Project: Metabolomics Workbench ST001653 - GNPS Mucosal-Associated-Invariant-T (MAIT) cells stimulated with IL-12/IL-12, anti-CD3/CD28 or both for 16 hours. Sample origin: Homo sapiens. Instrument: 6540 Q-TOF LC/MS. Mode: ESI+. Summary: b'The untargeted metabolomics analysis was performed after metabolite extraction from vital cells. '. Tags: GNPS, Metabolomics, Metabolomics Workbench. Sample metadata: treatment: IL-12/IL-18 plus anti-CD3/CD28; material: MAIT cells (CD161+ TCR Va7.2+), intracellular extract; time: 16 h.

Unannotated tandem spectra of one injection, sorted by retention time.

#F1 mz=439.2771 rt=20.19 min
439.2766,100%
80.9468,5%
90.9752,2%
173.0429,2%
82.9436,2%
249.0703,2%
71.0836,2%
311.1232,1%
343.2631,1%
89.0597,1%
409.1925,1%
385.4058,1%
115.0353,1%
150.9974,1%
298.8755,1%
309.1983,1%
423.2184,1%
357.1765,1%
417.2573,1%
391.1967,1%
180.1794,1%
182.0752,1%

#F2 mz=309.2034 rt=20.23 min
309.2035,100%
142.9400,42%
122.0618,24%
172.0008,9%
246.7443,9%
274.0606,8%
176.9232,8%
111.1245,8%
133.8295,4%
224.7526,4%
182.1682,4%
282.8195,2%
299.8056,2%
170.9296,1%
143.0015,1%
274.1046,1%

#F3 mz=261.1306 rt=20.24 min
261.1301,100%
181.1057,12%
227.1302,12%
237.0752,3%
257.1194,2%
181.1441,1%
181.1694,1%

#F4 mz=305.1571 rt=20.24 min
305.1572,100%
90.9752,31%
177.1258,17%
85.0989,12%
224.8580,11%
119.0900,7%
95.0869,5%
69.0695,5%
146.9102,4%
177.1634,1%
224.8992,1%
146.9257,1%
67.0924,1%
91.0263,1%
249.8178,1%
177.1862,1%

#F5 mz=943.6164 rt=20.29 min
943.6158,100%
335.9208,2%
671.7271,2%
323.1771,2%
827.4685,1%
625.8465,1%
930.5887,1%
685.4395,1%
809.8450,1%
562.2538,1%
732.2279,1%
811.5281,1%
362.9140,1%
504.8372,1%
707.8303,1%
728.7058,1%
939.4390,1%
326.9491,1%
810.4975,1%
859.1140,1%

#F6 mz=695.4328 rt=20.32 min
695.4337,100%
479.0816,2%
661.3860,1%
133.0830,1%
89.0588,1%
623.2224,1%
592.6376,1%
402.0889,1%
424.8920,1%
523.2838,1%
559.9587,1%
510.3854,1%
302.8926,1%
227.0747,1%
638.4444,1%
229.1883,1%
207.1009,1%
651.4015,1%
581.0471,1%
335.1825,1%
692.3946,1%
532.8636,1%

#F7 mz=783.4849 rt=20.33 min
783.4844,100%
133.0856,3%
446.8943,3%
664.3810,2%
184.0730,2%
210.1123,2%
648.9492,2%
650.3096,2%
365.2796,2%
739.8017,2%
439.7734,2%
311.2886,2%
626.4004,2%
751.4348,2%
541.0480,2%
725.5459,1%
376.0777,1%
312.1801,1%
592.8092,1%
357.9102,1%
309.2753,1%
531.6685,1%

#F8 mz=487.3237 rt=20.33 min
487.3232,100%
461.2915,18%
89.0580,14%
458.2825,6%
461.7912,6%
226.9509,4%
83.0835,4%
161.1305,4%
227.1029,4%
161.0951,3%
415.2799,3%
133.0852,3%
158.9619,3%
127.0732,2%
163.0130,2%
69.0670,2%
73.0643,2%
223.1500,2%
459.2655,2%
80.9469,2%
216.9187,2%
97.0995,2%

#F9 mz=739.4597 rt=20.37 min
739.4579,100%
210.1178,5%
197.0503,3%
318.2050,3%
666.8781,2%
227.1963,2%
599.0807,2%
586.3713,2%
74.0601,2%
520.1061,2%
705.4408,2%
527.8217,2%
508.0012,2%
558.7740,2%
574.8066,1%
708.4362,1%
121.0631,1%
604.9678,1%
457.1101,1%
249.0838,1%
695.4297,1%
604.7822,1%

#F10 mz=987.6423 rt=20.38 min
987.6403,100%
582.8582,3%
872.7375,2%
783.7932,2%
783.8504,2%
581.0132,2%
519.3218,1%
326.1128,1%
689.3726,1%
472.8955,1%
853.0888,1%
498.8994,1%
851.9099,1%
483.1793,1%
932.9144,1%
411.3961,1%
957.7094,1%
752.7034,1%
700.8271,1%
908.8112,1%
84.9154,1%
684.1545,1%

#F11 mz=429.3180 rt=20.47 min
429.3176,100%
226.9490,12%
90.9766,11%
395.7515,6%
158.9634,5%
105.9525,4%
133.0868,4%
125.0205,3%
86.1017,3%
89.0599,3%
394.2611,2%
263.0983,2%
305.1075,2%
129.9881,2%
227.1979,2%
227.2515,1%

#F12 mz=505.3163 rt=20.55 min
505.3163,100%
71.0850,2%
176.9223,2%
74.0591,1%
113.1329,1%
89.0587,1%
87.0426,1%
153.0909,1%
331.1717,1%
417.7195,1%
135.1151,1%
178.1137,1%
474.8214,1%
450.1238,1%
388.2329,1%
486.9543,1%
244.9071,1%
323.1450,1%
433.2545,1%
146.0932,1%
475.3375,1%
342.3034,1%

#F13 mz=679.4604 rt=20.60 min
679.4594,100%
83.0840,3%
443.2961,3%
73.0841,3%
510.7724,3%
534.2994,3%
336.2614,2%
665.6729,2%
148.0818,2%
140.0828,2%
178.1125,2%
644.8906,2%
485.2701,2%
670.9300,2%
507.3140,2%
517.3173,2%
277.2140,2%
89.0588,2%
661.3921,2%
362.9252,2%
549.4081,2%
662.4464,2%

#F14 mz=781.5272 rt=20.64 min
781.5269,100%
767.0004,2%
748.9464,2%
609.3959,2%
494.8626,2%
146.9777,2%
753.4919,2%
706.7870,2%
117.0895,2%
579.2607,1%
406.2318,1%
653.2198,1%
411.1949,1%
233.1368,1%
408.9161,1%
262.0607,1%
510.9095,1%
559.3912,1%
611.3058,1%
437.2425,1%
639.3831,1%
99.0451,1%

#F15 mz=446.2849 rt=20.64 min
446.2847,100%
90.9769,7%
346.3064,6%
391.3649,5%
158.9614,3%
81.0706,3%
227.2023,2%
322.3089,2%
273.2205,2%
395.2251,2%
177.9209,2%
310.1877,2%
373.2701,2%
126.0514,2%
233.1626,2%
350.8092,2%
414.2987,2%
359.2173,1%
263.1977,1%
257.0984,1%
346.3658,1%
431.4319,1%

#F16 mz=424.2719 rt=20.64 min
424.2724,100%
90.9768,15%
393.2629,12%
220.9357,11%
89.0600,8%
281.1365,8%
133.0848,7%
381.0842,5%
90.0618,5%
386.1791,5%
288.1540,5%
156.0378,4%
364.1667,4%
358.1503,4%
360.2195,4%
367.3304,3%
201.1492,3%
419.2667,3%
288.9130,3%
168.1402,3%
296.7831,2%
182.8930,2%

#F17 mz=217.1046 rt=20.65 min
90.0903,100%
115.9633,75%
80.9482,69%
82.9450,54%
113.0107,26%
132.1579,25%
121.0702,17%
149.1631,14%
204.7865,10%
80.9935,4%
116.0174,3%

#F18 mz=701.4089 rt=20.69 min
701.4089,100%
226.9490,6%
430.9123,6%
362.9235,4%
161.0155,4%
394.1379,3%
481.0639,3%
123.0022,3%
555.3517,2%
294.9355,2%
577.1244,2%
666.9229,2%
89.0564,2%
478.3289,2%
411.1132,2%
699.4875,2%
591.3891,2%
541.0748,2%
624.2327,2%
540.3638,1%
633.7626,1%
354.1961,1%

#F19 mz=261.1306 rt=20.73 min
261.1312,100%
70.0725,8%
162.0934,7%
171.0302,7%
64.9777,3%
70.0901,1%

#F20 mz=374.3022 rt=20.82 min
374.3031,100%
90.9757,27%
148.0820,14%
188.0800,8%
96.0543,7%
113.0930,7%
146.9084,6%
262.8622,6%
220.1749,6%
207.9854,5%
213.9180,4%
312.3247,3%
189.8784,3%
233.1554,3%
345.2036,3%
221.2776,3%
301.0663,2%
262.2115,2%
343.2085,2%
216.2136,1%
91.0159,1%
301.7304,1%

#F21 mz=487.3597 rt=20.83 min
487.3589,100%
401.2827,6%
409.4037,6%
156.0748,5%
232.1249,5%
89.0619,4%
144.0767,4%
85.0997,4%
290.9271,3%
339.8747,3%
473.2998,3%
90.0611,3%
385.2354,3%
158.9632,3%
217.0822,3%
90.9743,2%
265.9643,2%
357.2322,2%
129.9838,2%
329.8458,2%
455.3523,2%
221.1347,2%

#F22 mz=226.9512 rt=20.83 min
90.9760,100%
145.9532,25%
105.0693,22%
107.0482,15%
147.0904,13%
107.0715,12%
225.1386,4%
145.9896,2%
91.0147,2%
169.8312,2%

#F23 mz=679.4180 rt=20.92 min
679.4188,100%
86.1034,3%
521.3740,3%
641.9522,2%
337.3051,2%
139.0706,2%
579.3435,2%
509.3220,2%
407.1308,2%
226.9505,2%
633.5344,2%
463.2245,2%
435.3005,2%
663.0536,2%
67.0147,2%
504.8354,2%
648.4984,2%
633.4286,1%
245.0613,1%
449.3003,1%
545.7583,1%
265.9594,1%

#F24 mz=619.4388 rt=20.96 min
619.4379,100%
107.9661,5%
215.8804,3%
497.3463,3%
111.1174,3%
105.1097,3%
556.4291,3%
343.7975,3%
333.1895,3%
283.2625,3%
527.4963,3%
220.9356,3%
222.1327,2%
404.3232,2%
586.3584,2%
346.8802,2%
531.4202,2%
135.0994,2%
534.6872,2%
459.2723,1%
177.1189,1%
377.2971,1%

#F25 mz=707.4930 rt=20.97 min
707.4917,100%
664.4532,8%
663.4495,6%
297.1796,6%
112.0373,5%
631.4443,5%
644.4082,4%
452.8431,4%
608.3941,4%
665.4478,3%
174.9359,3%
651.4630,3%
534.3873,3%
80.9463,3%
482.2611,3%
323.1753,3%
635.5143,3%
279.1204,2%
520.0485,2%
664.0891,2%
133.0838,2%
581.0073,2%

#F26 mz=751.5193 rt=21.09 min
751.5175,100%
685.4348,11%
686.4383,8%
712.3823,6%
481.2816,5%
490.8594,4%
392.2914,4%
728.4260,4%
478.3299,4%
710.3826,4%
522.3046,3%
683.2997,3%
482.8469,3%
438.2881,3%
492.2316,3%
603.4948,3%
414.8619,3%
117.0904,2%
426.2458,2%
664.4371,2%
581.3873,2%
115.0763,2%

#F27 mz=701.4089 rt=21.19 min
701.4086,100%
133.0851,15%
177.1120,8%
226.9512,7%
89.0586,6%
362.9180,5%
689.4234,5%
574.6552,4%
685.5072,4%
315.2856,4%
184.0724,3%
668.6622,3%
657.4252,3%
139.0331,3%
686.5099,3%
353.2249,2%
636.4175,2%
506.8397,2%
430.9109,2%
216.9214,2%
117.0906,2%
565.2670,2%

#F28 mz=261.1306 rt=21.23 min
261.1319,100%
80.9475,13%
188.1302,9%
111.0770,3%
64.9769,3%
95.0836,1%
256.9522,1%
245.2341,1%
147.0374,1%
247.7307,1%
154.9050,1%
80.9734,1%
79.0560,1%

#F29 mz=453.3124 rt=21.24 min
453.3168,100%
318.7912,9%
270.3084,7%
413.2722,5%
99.0415,5%
302.1611,4%
276.8026,4%
139.0722,3%
322.2046,3%
246.0194,3%
124.0438,3%
90.0626,3%
364.7975,2%
323.1021,2%
150.0581,2%
89.0578,2%
181.0460,2%
85.0988,2%
171.1184,2%
377.2741,2%
395.2788,2%
363.7835,2%

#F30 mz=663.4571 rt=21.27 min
663.4623,100%
607.3892,38%
608.3934,25%
551.3276,22%
495.2639,17%
552.3306,10%
609.3951,4%
496.2660,4%
533.3348,2%
327.0760,2%
553.3328,2%
519.3601,2%
303.9002,2%
487.2653,2%
524.3575,2%
597.6506,1%
311.2914,1%
139.0332,1%
552.2828,1%
286.8410,1%
361.3103,1%
326.0469,1%

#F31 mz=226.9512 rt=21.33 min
90.9768,100%
95.0848,48%
100.9572,32%
133.0974,30%
101.9623,21%
171.1010,21%
158.8703,17%
130.9010,8%
78.0027,5%
115.1347,4%
95.1239,3%
101.0116,1%

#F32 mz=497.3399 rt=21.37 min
226.9517,100%
158.9626,49%
90.9765,35%
60.0791,29%
253.1041,22%
269.1341,20%
195.0957,16%
274.9356,16%
249.1449,16%
90.0662,15%
199.1681,14%
139.0398,13%
324.9389,13%
422.3330,9%
354.2270,9%
463.7715,9%
398.8650,8%
360.8808,8%
495.4022,7%
287.1944,7%
251.9632,6%
133.0833,6%

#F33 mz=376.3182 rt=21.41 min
376.3184,100%
87.0427,46%
89.0602,30%
309.2030,20%
195.1214,19%
297.2231,17%
132.1011,16%
330.1695,12%
161.0938,12%
257.2644,11%
332.2842,9%
136.1180,6%
297.1487,6%
306.0707,5%
91.1091,4%
241.0445,4%
293.8152,4%
344.2031,4%
91.0827,4%
297.7483,4%
89.1113,3%
87.0737,3%

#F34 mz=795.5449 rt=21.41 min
795.5413,100%
727.3256,9%
184.0716,5%
623.4014,5%
786.8266,5%
411.1917,4%
761.9775,3%
714.9554,3%
677.4445,3%
281.1170,3%
721.6205,3%
621.1711,3%
421.3050,3%
382.2759,3%
437.1028,3%
691.5421,3%
621.4437,3%
235.1294,3%
596.4700,2%
654.5474,2%
595.4084,2%
622.4360,2%

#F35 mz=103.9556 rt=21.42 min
79.0529,100%
93.0411,7%
79.0928,5%

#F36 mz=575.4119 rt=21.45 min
575.4118,100%
199.0018,4%
112.0863,3%
538.8176,3%
541.3399,3%
176.9201,3%
145.1218,3%
284.2709,2%
321.2802,2%
90.9781,2%
153.1057,2%
425.9001,1%
246.9415,1%
226.9467,1%
457.2998,1%
541.8405,1%
403.3160,1%
117.0314,1%
297.2812,1%
389.2591,1%
291.0568,1%
461.6981,1%

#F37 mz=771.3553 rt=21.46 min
771.3561,100%
430.9101,9%
487.3278,4%
89.0590,3%
185.0745,2%
331.3181,2%
242.9253,2%
219.0202,2%
522.1962,2%
482.8532,2%
567.8840,2%
477.3264,2%
567.7912,2%
575.3867,2%
395.2380,2%
431.9145,2%
362.9193,2%
690.9666,2%
204.8668,1%
750.1793,1%
231.1365,1%
636.7797,1%

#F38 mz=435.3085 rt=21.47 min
435.3079,100%
133.0852,14%
177.1080,6%
96.9193,5%
324.1927,5%
350.2387,4%
153.1259,4%
240.9545,3%
419.2310,3%
146.9079,3%
367.1858,3%
152.1136,3%
209.1909,3%
379.1617,2%
354.2354,2%
291.2273,2%
289.1768,2%
266.0103,2%
403.6926,1%
269.2445,1%
343.1204,1%
133.1209,1%

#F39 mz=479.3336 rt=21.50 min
479.3330,100%
459.2805,6%
89.0603,6%
193.1159,5%
453.3297,4%
213.8336,3%
90.9757,3%
323.1802,3%
441.2924,2%
95.0472,2%
327.2196,2%
406.2055,2%
365.2788,2%
449.3797,2%
446.7960,2%
130.9882,2%
115.0717,2%
194.0901,2%
346.7885,2%
362.2009,1%
282.9003,1%
226.9499,1%

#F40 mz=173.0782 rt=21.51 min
146.0801,100%
92.9029,86%
146.8556,30%
146.1317,6%
142.1169,5%

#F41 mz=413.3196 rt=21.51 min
413.3223,100%
158.9620,8%
338.2833,8%
80.9484,5%
125.1318,5%
116.0521,5%
149.1303,5%
346.7858,5%
357.3103,4%
94.0402,4%
129.0517,3%
239.0835,3%
189.0165,3%
114.0886,3%
220.0608,3%
188.1238,2%
381.0470,2%
369.1500,2%
357.1471,1%
340.2537,1%
161.0279,1%
94.0584,1%

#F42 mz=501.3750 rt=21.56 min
501.3757,100%
144.1015,10%
301.1532,7%
90.9748,6%
309.2769,6%
386.2713,6%
197.1140,5%
321.1983,4%
436.2548,4%
135.1177,3%
63.0923,3%
204.9541,3%
80.9476,3%
472.3392,3%
92.9822,3%
62.9979,2%
303.2148,2%
375.2430,2%
362.1964,2%
192.9962,2%
480.3074,1%
436.6626,1%

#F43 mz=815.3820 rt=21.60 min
815.3807,100%
793.5460,4%
783.4767,4%
459.2668,3%
176.0822,3%
512.0857,3%
542.7886,2%
731.0150,2%
430.9106,2%
529.4894,2%
505.9118,2%
145.9939,2%
461.2858,2%
521.0948,2%
279.1546,2%
334.1967,2%
702.5018,2%
367.1476,2%
604.4486,2%
633.5798,2%
707.1082,2%
747.9966,1%

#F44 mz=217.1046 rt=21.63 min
217.1056,100%
80.9482,83%
156.8876,69%
120.0332,42%
94.9245,9%
66.0039,7%
138.0234,7%
156.9244,6%
159.1626,5%
156.9435,4%
120.0922,2%

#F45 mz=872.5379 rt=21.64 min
804.5510,100%
805.5530,54%
872.5362,29%
806.5569,13%
745.4739,10%
86.0954,8%
603.8065,4%
621.4747,3%
747.4767,3%
854.5837,3%
806.1083,3%
146.9813,3%
466.8822,2%
815.2620,2%
226.9501,2%
702.5267,2%
636.7663,2%
804.9086,2%
472.9016,2%
798.6350,2%
288.9168,2%
807.5595,2%

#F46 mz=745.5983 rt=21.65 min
745.6013,100%
563.4092,10%
216.9243,8%
181.0494,8%
221.9384,7%
279.1576,7%
491.3031,6%
87.0418,6%
597.4617,6%
423.1920,6%
606.5508,5%
413.2632,5%
74.0577,5%
86.0966,4%
461.2880,4%
729.5668,4%
323.1784,4%
450.8463,4%
613.4325,4%
386.8484,4%
677.2489,3%
601.4719,3%

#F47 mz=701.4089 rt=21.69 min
701.4088,100%
226.9514,10%
430.9111,8%
69.0699,7%
685.9529,7%
90.9739,7%
313.2306,6%
669.1641,6%
362.9273,6%
655.8478,6%
665.4980,6%
271.8913,6%
269.2456,5%
289.1032,5%
123.0399,4%
90.0612,4%
342.8471,4%
567.8899,4%
195.1348,4%
558.3925,4%
514.8205,4%
311.2499,4%

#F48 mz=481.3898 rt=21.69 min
481.3923,100%
441.2976,83%
288.9194,40%
247.1616,28%
407.1931,28%
266.8428,26%
406.7854,24%
355.1495,19%
416.3243,18%
195.1227,15%
60.0807,15%
426.0637,14%
121.0987,12%
263.0995,10%
277.0518,10%
123.0781,10%
81.0327,10%
342.8255,9%
451.2925,9%
284.2518,9%
454.2067,9%
371.2706,9%

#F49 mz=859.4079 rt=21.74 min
859.4053,100%
184.0715,11%
804.5477,8%
822.0775,6%
491.3203,5%
447.3105,5%
784.6194,4%
461.8961,4%
793.5857,4%
794.5527,4%
781.7746,4%
441.2898,4%
443.3017,4%
726.7880,4%
733.6610,3%
791.5797,3%
480.3140,3%
764.2325,3%
741.5682,3%
831.5804,3%
724.7795,3%
433.3222,3%

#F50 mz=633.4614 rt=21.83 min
633.4552,100%
226.9489,12%
81.0692,3%
80.9485,3%
265.1606,2%
430.9139,2%
489.3022,2%
547.3962,2%
362.9246,2%
89.0575,2%
297.8468,1%
177.1098,1%
146.1057,1%
602.8654,1%
606.4574,1%
458.0971,1%
159.9665,1%
377.2659,1%
496.8494,1%
370.8515,1%
489.3852,1%
477.3471,1%

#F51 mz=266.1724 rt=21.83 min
98.9853,100%
149.0938,97%
158.0792,88%
137.1315,76%
106.0257,44%
62.9807,43%
99.0214,11%
158.1225,7%

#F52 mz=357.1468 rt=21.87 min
357.1462,100%
90.9765,72%
144.9194,33%
254.2479,29%
294.2073,25%
254.7426,19%
293.1688,14%
136.0105,11%
147.0538,8%
173.0123,6%
171.9390,6%
254.2932,4%
305.3288,4%
172.0992,3%
144.9686,2%
136.0334,2%

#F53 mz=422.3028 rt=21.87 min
357.1459,100%
133.0635,19%
96.9921,17%
194.1225,16%
355.1493,15%
114.1264,11%
90.9771,11%
363.2095,8%
94.0398,7%
310.1406,6%
238.1483,5%
67.9601,5%
357.2005,4%
222.0855,4%
335.1572,4%
339.1494,3%
357.9189,3%
383.8101,3%
261.8290,3%
220.9361,3%
323.2206,3%
71.0844,3%

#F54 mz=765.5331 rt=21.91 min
765.5314,100%
352.8962,7%
226.9511,6%
87.0425,4%
417.2879,4%
157.1219,4%
189.1246,3%
410.9821,3%
631.8260,3%
435.2679,3%
721.0455,3%
425.1311,3%
403.2513,2%
510.3873,2%
495.4324,2%
631.1077,2%
476.1922,2%
593.3686,2%
724.3518,2%
581.3316,2%
731.4786,2%
551.3452,2%

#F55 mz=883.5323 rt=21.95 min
883.5312,100%
816.5856,22%
817.5886,10%
818.5988,9%
189.0900,8%
226.9529,7%
409.2937,4%
541.2667,4%
818.3745,4%
741.7017,4%
465.2813,4%
849.0297,4%
753.0241,4%
615.1490,3%
265.1381,3%
594.3783,3%
614.8913,3%
451.2921,3%
725.4790,3%
691.2948,3%
627.3476,3%
760.3596,3%

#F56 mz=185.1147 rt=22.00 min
130.1578,100%
98.9618,80%
100.9573,74%
99.9690,54%
101.9663,34%
74.0962,33%
75.0531,29%
111.0894,20%
97.9928,18%
72.9586,17%
75.1005,16%
62.9271,13%
126.9663,12%
131.1631,7%
141.9831,6%
128.1398,6%
100.0996,6%
101.0941,4%
130.8342,4%
126.0429,4%
75.0810,3%
128.9111,3%

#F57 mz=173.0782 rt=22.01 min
126.9628,100%
160.1096,53%
115.0725,53%
99.0127,40%
98.0958,29%
146.0832,28%
118.0616,22%

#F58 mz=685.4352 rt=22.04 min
685.4349,100%
147.0626,3%
221.0829,3%
177.1107,3%
357.1495,3%
431.0849,2%
481.1987,2%
219.0962,2%
619.5237,2%
289.1407,2%
597.4385,2%
541.3395,2%
338.1642,2%
301.2122,2%
129.0546,2%
429.3205,2%
176.9195,2%
238.1593,2%
584.2988,1%
491.1236,1%
311.2936,1%
457.9078,1%

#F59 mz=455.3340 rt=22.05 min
455.3321,100%
126.1011,7%
175.1326,6%
375.2021,5%
71.0851,5%
391.1935,4%
119.0828,3%
207.1096,3%
80.9465,3%
90.9775,2%
343.1901,2%
376.1799,2%
451.1723,2%
252.8719,2%
351.1193,1%
319.7921,1%
273.8570,1%
259.1940,1%
288.1374,1%
352.1248,1%
67.0139,1%

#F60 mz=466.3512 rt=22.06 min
466.3519,100%
83.0851,30%
135.1154,22%
329.1668,20%
81.0709,20%
69.0677,17%
254.1458,14%
68.9949,14%
298.1497,13%
189.0138,11%
269.8146,11%
262.9190,10%
399.1689,10%
233.2281,9%
420.3238,9%
71.0838,9%
64.9771,8%
295.1842,7%
242.8261,6%
121.0689,6%
257.0760,5%
437.1670,5%

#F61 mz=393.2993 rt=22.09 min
173.0098,100%
393.2972,68%
279.2173,58%
223.0956,55%
64.9761,54%
109.0270,46%
60.0705,45%
60.0788,39%
348.1913,39%
229.1578,38%
89.0609,37%
327.2272,36%
156.9797,35%
133.0850,32%
335.2983,30%
112.9862,29%
60.9387,28%
239.1780,26%
307.1882,25%
335.8015,23%
325.2102,23%
243.0867,19%

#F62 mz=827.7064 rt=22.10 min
827.7053,100%
771.4878,11%
780.5538,7%
692.0727,7%
711.5873,5%
488.8773,5%
592.4435,5%
561.9657,5%
819.9687,4%
782.0525,4%
596.3284,4%
647.4978,4%
643.3444,4%
405.2648,4%
674.7693,3%
513.3536,3%
627.0940,3%
605.5049,3%
824.7529,3%
440.3976,3%
517.2438,3%
691.2667,3%

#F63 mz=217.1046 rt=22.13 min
217.1039,100%
97.0621,21%
80.9475,14%
82.9431,14%
81.0687,12%
161.1329,6%
81.0400,3%
97.1059,1%
80.9685,1%
